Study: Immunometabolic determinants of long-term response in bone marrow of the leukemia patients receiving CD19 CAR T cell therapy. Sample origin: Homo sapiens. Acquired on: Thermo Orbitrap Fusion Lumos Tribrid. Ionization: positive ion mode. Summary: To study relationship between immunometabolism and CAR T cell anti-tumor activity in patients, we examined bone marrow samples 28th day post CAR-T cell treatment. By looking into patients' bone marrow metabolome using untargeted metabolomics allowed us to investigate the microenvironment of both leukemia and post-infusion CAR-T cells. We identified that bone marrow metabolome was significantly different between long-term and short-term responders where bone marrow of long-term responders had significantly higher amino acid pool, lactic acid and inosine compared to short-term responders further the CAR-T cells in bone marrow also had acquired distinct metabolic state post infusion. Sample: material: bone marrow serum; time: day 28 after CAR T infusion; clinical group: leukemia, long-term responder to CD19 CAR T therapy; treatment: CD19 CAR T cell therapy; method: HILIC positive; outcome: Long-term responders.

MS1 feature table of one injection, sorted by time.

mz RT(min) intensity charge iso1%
178.2877 0.03 3.7e5 - -
74.0964 0.04 1.6e6 - -
338.3418 0.04 9.7e5 - -
276.1958 0.04 8.6e5 - -
149.0233 0.04 7.1e5 - -
555.8890 0.04 7.0e5 - -
535.8835 0.04 6.6e5 - -
163.1328 0.04 5.5e5 - -
255.0838 0.04 5.2e5 - -
327.0080 0.04 4.3e5 - -
149.0597 0.04 3.5e5 - -
102.0913 0.04 3.2e5 - -
126.0913 0.04 2.8e5 - -
101.0597 0.04 2.1e5 - -
329.0050 0.04 2.1e5 - -
136.0215 0.04 2.1e5 - -
120.0807 0.04 1.9e5 - -
294.1338 0.05 1.9e6 - -
285.0944 0.05 1.9e6 1 16
194.1175 0.05 1.3e6 - -
244.1908 0.05 1.3e6 - -
253.1046 0.05 1.1e6 - -
271.0142 0.05 1.0e6 - -
209.1536 0.05 8.7e5 - -
311.1854 0.05 8.5e5 - -
102.1277 0.05 6.7e5 - -
172.1332 0.05 5.4e5 - -
109.1011 0.05 5.4e5 - -
95.0855 0.05 5.3e5 - -
222.1126 0.05 5.0e5 - -
208.1696 0.05 4.9e5 - -
148.0968 0.05 4.7e5 - -
100.0757 0.05 4.3e5 - -
294.2063 0.05 3.6e5 - -
283.0787 0.05 3.5e5 - -
371.3154 0.05 2.8e5 - -
173.1325 0.05 2.8e5 - -
250.9879 0.05 2.8e5 - -
128.0706 0.05 2.6e5 - -
92.0369 0.05 2.5e5 - -
186.9938 0.05 2.3e5 - -
153.0910 0.05 2.3e5 - -
130.0862 0.05 2.2e5 - -
198.1488 0.05 2.2e5 - -
115.0753 0.05 2.1e5 - -
158.1539 0.05 2.1e5 - -
214.1802 0.05 1.8e5 - -
254.2115 0.05 1.8e5 - -
371.1011 0.05 1.8e5 - -
292.1182 0.06 3.0e5 - -
214.9875 0.06 2.6e5 - -
270.2425 0.06 1.9e5 - -
170.1175 0.08 3.1e5 - -
229.1993 0.08 3.0e5 - -
83.0603 0.10 1.8e6 - -
124.0869 0.10 1.4e6 - -
74.0964 0.10 1.4e6 - -
338.1575 0.10 4.0e5 - -
200.9966 0.10 2.2e5 - -
219.0571 0.11 2.8e5 - -
104.9923 0.13 3.5e5 - -
289.2569 0.15 3.5e5 - -
199.0012 0.16 4.9e5 - -
356.1679 0.16 4.1e5 - -
97.0396 0.17 5.1e5 - -
362.1571 0.17 3.3e5 - -
178.2899 0.17 2.7e5 - -
74.0964 0.21 1.4e6 - -
124.0869 0.23 1.5e6 - -
83.0603 0.33 1.9e6 - -
74.0964 0.33 1.6e6 - -
279.1420 0.34 5.5e5 1 13
104.1070 0.35 3.6e5 - -
74.0964 0.37 1.4e6 - -
264.1762 0.37 5.2e5 - -
210.0091 0.37 3.4e5 - -
168.9825 0.37 2.8e5 - -
380.1678 0.39 5.8e5 1 31
218.1540 0.39 2.6e5 - -
296.1317 0.39 2.1e5 - -
279.0933 0.40 6.5e5 - -
114.0913 0.41 1.3e6 - -
80.1310 0.42 4.0e5 - -
149.0961 0.44 1.8e6 - -
229.0038 0.44 1.7e6 - -
124.0869 0.44 1.5e6 - -
533.2546 0.44 8.0e5 - -
262.1441 0.44 7.6e5 - -
125.0709 0.44 4.0e5 - -
211.9932 0.44 4.0e5 - -
179.1179 0.44 2.2e5 - -
363.1801 0.44 2.2e5 - -
272.1501 0.44 2.0e5 - -
171.1492 0.45 4.2e5 - -
230.0040 0.45 1.8e5 - -
102.1277 0.46 7.0e5 - -
205.1335 0.46 2.3e5 - -
74.0964 0.47 1.5e6 - -
178.2896 0.47 2.6e5 - -
217.1047 0.50 5.5e5 - -
